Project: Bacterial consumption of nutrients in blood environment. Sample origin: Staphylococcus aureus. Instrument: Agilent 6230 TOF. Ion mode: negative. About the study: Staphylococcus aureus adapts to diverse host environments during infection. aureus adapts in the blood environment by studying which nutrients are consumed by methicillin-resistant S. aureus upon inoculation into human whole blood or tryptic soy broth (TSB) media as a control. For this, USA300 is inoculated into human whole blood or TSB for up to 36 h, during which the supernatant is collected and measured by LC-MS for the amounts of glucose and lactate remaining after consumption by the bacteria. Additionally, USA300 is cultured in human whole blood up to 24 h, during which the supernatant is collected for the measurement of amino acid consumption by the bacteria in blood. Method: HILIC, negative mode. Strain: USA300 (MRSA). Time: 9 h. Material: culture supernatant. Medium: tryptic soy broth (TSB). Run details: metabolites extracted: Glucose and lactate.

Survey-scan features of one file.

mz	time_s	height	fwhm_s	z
135.970	621	1.3e5	117	-
144.922	622	1.7e5	109	1
61.988	625	1.9e5	119	-
132.866	625	1.1e5	105	-
134.889	625	8.9e4	87	-
80.974	628	1.3e6	96	-
82.971	628	4.5e5	97	-
330.077	628	4.8e4	20	-
956.974	630	6.4e4	139	-
429.128	636	8.7e4	8	1
286.070	640	4.6e5	9	1
364.086	640	4.0e5	9	1
488.192	640	1.8e5	9	1
313.089	640	8.0e4	10	1
296.097	640	5.0e4	10	-
660.309	641	7.9e4	8	1
955.971	645	3.1e5	138	-
957.969	646	1.1e5	138	-
532.236	647	7.9e4	6	1
300.085	650	4.6e5	7	1
378.102	650	2.8e5	7	1
502.208	650	1.5e5	7	1
275.123	650	1.3e5	6	1
327.105	650	7.0e4	8	1
580.309	656	8.5e5	6	1
698.310	658	6.6e4	8	1
134.866	662	8.3e4	23	-
102.956	663	7.3e4	94	-
248.959	664	5.0e5	95	1
170.943	664	9.4e4	37	-
322.068	664	5.9e4	37	-
197.962	665	8.9e4	76	-
297.046	665	5.0e4	75	-
373.065	668	2.1e5	26	-
295.049	668	1.4e5	74	-
208.971	668	7.9e4	83	1
497.171	668	6.4e4	72	-
305.078	668	6.1e4	106	-
96.960	670	1.4e5	70	-
342.163	672	5.9e4	6	1
264.147	672	5.0e4	6	1
263.090	678	2.7e5	5	1
341.106	678	1.5e5	5	1
465.212	678	1.2e5	5	1
190.037	680	3.1e5	7	1
673.316	680	5.9e4	4	1
687.419	681	3.2e5	5	1
392.160	681	3.0e5	6	1
303.121	681	8.9e4	5	1
217.056	681	7.4e4	6	1
268.054	682	1.2e6	10	1
381.138	682	1.8e5	5	-
524.248	682	1.3e5	6	1
422.214	682	8.0e4	8	-
477.281	682	6.8e4	4	1
309.131	683	1.1e6	8	1
574.335	684	1.2e6	4	1
688.331	684	9.6e4	5	1
387.224	684	7.8e4	5	1
154.061	686	1.3e6	10	1
267.145	686	5.2e5	9	-
268.144	686	9.3e4	7	1
521.325	686	6.9e4	8	1
328.172	686	6.5e4	9	1
393.219	686	4.9e4	8	-
759.425	687	9.1e4	9	1
567.332	687	8.0e4	8	1
347.214	687	6.1e4	9	1
173.103	688	2.3e5	9	1
557.304	688	1.2e5	7	1
287.096	688	7.2e4	6	-
413.250	689	7.0e4	5	-
555.350	691	6.3e5	5	1
241.093	691	5.4e5	4	1
258.181	691	2.5e5	5	1
395.204	691	1.9e5	9	1
431.180	691	1.4e5	5	-
324.166	691	1.2e5	5	1
354.177	691	1.2e5	7	1
420.234	691	8.9e4	6	-
372.174	691	8.3e4	5	-
274.140	691	7.0e4	5	1
509.196	691	5.9e4	4	1
433.180	691	5.6e4	5	-
633.301	691	5.1e4	4	-
359.228	692	2.6e5	5	1
255.109	692	1.7e5	5	-
225.098	693	2.3e5	6	1
253.129	693	2.1e5	6	1
345.213	693	1.6e5	9	1
158.980	693	6.5e4	6	-
315.202	693	6.1e4	11	-
358.157	693	6.1e4	7	-
244.165	694	4.8e5	6	1
259.077	694	5.2e4	6	1
380.141	694	5.1e4	6	-
364.198	695	1.6e6	7	1
478.191	695	8.8e4	8	1
500.173	695	5.5e4	7	1
331.197	696	9.1e4	6	1
465.245	696	6.2e4	8	1
487.287	697	3.2e5	7	1
405.177	697	6.8e4	9	-
547.287	698	1.5e5	7	1
281.072	698	1.4e5	12	1
295.049	698	1.3e5	13	1
373.191	698	1.1e5	7	1
305.078	698	8.2e4	12	1
435.234	698	7.5e4	7	1
313.184	698	5.9e4	8	1
237.090	699	9.9e5	18	1
145.097	699	3.9e5	10	1
291.202	699	3.0e5	8	1
451.229	699	1.6e5	7	1
191.102	699	7.9e4	11	1
301.187	699	6.3e4	7	1
527.317	699	5.8e4	8	1
497.171	699	5.7e4	14	1
322.068	699	5.6e4	13	-
180.971	700	1.3e5	16	1
181.073	700	9.3e4	10	1
406.217	700	8.6e4	11	-
632.340	700	6.8e4	7	1
154.061	700	6.6e4	11	1
343.126	702	2.0e5	16	1
307.150	703	5.6e5	15	1
381.188	703	6.9e4	17	-
444.227	704	5.8e5	13	1
246.144	704	5.8e5	9	1
225.098	704	3.3e5	8	1
282.121	704	2.5e5	7	1
412.255	704	1.2e5	10	1
360.138	704	9.1e4	8	-
484.243	704	5.6e4	8	1
216.134	706	2.7e5	8	1
252.111	706	1.4e5	7	-
549.278	707	2.2e5	9	1
373.065	707	1.3e5	25	-
644.309	707	1.2e5	10	1
366.138	707	1.2e5	7	-
421.143	707	9.6e4	15	-
330.127	707	8.7e4	7	-
288.121	707	5.1e4	8	1
232.129	708	8.3e4	9	-
545.258	708	6.2e4	15	-
268.104	709	1.2e5	11	-
558.220	710	1.3e5	8	1
480.205	710	9.3e4	11	1
302.100	712	1.7e5	8	1
292.071	712	6.0e4	7	1
515.265	715	5.0e4	12	1
170.832	718	4.5e5	11	1
168.835	718	2.9e5	10	-
174.827	718	1.6e5	11	1
483.292	726	8.6e4	13	1
718.351	735	6.5e4	9	1
469.277	736	9.4e4	13	1
677.336	742	3.5e5	7	1
160.841	747	6.1e5	33	1
164.835	747	1.8e5	33	1
378.138	751	3.1e5	8	1
300.122	751	1.7e5	8	1
327.141	751	5.0e4	8	1
96.960	753	2.4e5	24	-
318.132	765	1.9e5	4	1
652.341	765	1.5e5	4	1
396.149	765	8.6e4	5	-
870.413	765	7.7e4	5	1
659.372	765	5.7e4	5	-
520.254	765	5.0e4	4	1
282.156	766	3.2e5	4	1
373.065	767	1.5e5	25	1
395.240	767	7.4e4	5	-
180.972	768	8.9e4	70	-
248.959	769	5.7e5	14	1
492.292	769	1.4e5	5	1
342.179	770	5.5e4	4	1
420.195	770	5.5e4	5	1
516.231	773	2.4e5	5	1
647.271	774	7.9e4	5	1
629.352	782	6.2e4	5	1
1149.580	788	9.1e4	7	1
178.976	789	1.1e5	24	-
206.971	789	9.9e4	21	1
306.936	789	9.3e4	155	-
230.954	789	5.7e4	27	-
228.966	789	5.4e4	27	-
256.954	791	2.8e5	32	1
240.959	793	8.5e4	40	1
290.941	795	5.6e4	154	1
255.821	828	1.2e5	141	-
257.818	925	1.1e5	142	-
160.841	927	4.2e5	138	1
164.835	927	1.3e5	138	1
170.832	927	4.8e4	118	-
197.962	939	1.4e5	21	1
